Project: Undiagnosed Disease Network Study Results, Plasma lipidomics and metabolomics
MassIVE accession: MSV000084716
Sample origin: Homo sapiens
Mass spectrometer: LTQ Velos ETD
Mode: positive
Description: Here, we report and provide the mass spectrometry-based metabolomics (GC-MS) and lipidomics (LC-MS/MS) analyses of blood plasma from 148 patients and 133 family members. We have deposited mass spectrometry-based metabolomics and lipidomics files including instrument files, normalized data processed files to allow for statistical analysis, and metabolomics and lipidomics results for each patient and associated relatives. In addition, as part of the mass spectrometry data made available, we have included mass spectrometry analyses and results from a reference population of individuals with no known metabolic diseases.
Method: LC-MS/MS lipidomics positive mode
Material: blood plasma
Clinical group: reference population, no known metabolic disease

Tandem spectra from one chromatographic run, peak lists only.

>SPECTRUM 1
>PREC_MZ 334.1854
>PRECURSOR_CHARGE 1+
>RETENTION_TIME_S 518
317.206|100
316.224|70
299.295|38
101.139|37
169.179|32
171.131|31
149.125|22
113.064|21
109.144|19
215.207|19
157.126|18
111.066|18
167.095|14
288.199|12

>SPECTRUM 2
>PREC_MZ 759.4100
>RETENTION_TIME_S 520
401.208|100
701.357|50
283.263|37
284.266|23
184.073|19
245.094|7
371.199|6
133.086|5
301.157|4
241.062|4
661.433|3
645.294|2
123.041|2

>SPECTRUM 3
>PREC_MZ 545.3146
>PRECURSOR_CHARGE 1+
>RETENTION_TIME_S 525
146.982|100
487.279|94
341.305|69
363.287|3
104.107|3

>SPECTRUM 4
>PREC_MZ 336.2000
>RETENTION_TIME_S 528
318.287|100
319.275|50
301.336|21
115.141|12
101.131|10
248.240|9
123.113|9
300.284|8
276.236|8
294.088|8
278.323|7
285.273|7
178.208|6
162.125|5

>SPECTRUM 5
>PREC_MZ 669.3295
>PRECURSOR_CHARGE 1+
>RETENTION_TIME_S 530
369.182|100
613.269|89
557.207|53
669.331|39
313.120|31
181.026|19
614.273|17
283.109|13
370.186|11
558.209|9
245.094|8
501.144|4
383.198|4
189.031|3

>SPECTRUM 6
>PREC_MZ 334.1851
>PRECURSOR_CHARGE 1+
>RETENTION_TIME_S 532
317.177|100
316.272|76
97.068|33
171.192|33
113.012|32
169.066|28
115.019|27
157.059|24
166.995|23
299.218|22
99.095|19
274.144|18
111.147|17
204.184|17

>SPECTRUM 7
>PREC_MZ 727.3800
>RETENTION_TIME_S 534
669.574|100
709.636|84
667.484|71
597.537|52
539.233|39
668.724|36
710.618|36
311.208|32
383.224|29
629.370|28
708.762|28
695.577|28
251.304|27
583.464|26

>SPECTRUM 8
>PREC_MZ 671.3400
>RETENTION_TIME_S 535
614.271|100
615.274|95
671.334|81
370.185|62
369.182|45
558.208|37
559.211|29
371.188|27
313.119|13
613.266|13
314.123|13
181.026|9
557.207|9
283.109|6

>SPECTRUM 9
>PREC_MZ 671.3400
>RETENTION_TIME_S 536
614.427|100
615.275|41
613.681|21
558.306|6
370.235|6
369.246|4
653.547|4
559.288|3

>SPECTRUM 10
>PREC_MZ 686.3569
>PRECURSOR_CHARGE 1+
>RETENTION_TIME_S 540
184.073|100
133.086|80
177.112|24
496.278|20
123.041|12
237.106|11
181.084|9
255.233|9
187.112|9
311.976|8
546.323|8
122.859|8
436.186|7
357.069|7

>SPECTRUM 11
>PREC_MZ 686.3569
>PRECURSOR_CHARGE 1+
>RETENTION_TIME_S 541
669.560|100
668.495|12
651.531|9
626.398|5
667.545|5
459.351|4
625.515|4
496.377|3
628.494|3
627.500|3
633.436|3
556.437|3
343.225|3
184.167|3

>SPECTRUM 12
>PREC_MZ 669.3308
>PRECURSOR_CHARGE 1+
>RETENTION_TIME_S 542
369.182|100
613.268|96
557.206|57
669.330|43
313.119|31
181.026|17
283.109|12
245.093|8
195.042|4
501.142|4
383.198|3
189.031|3
227.047|3
339.171|3
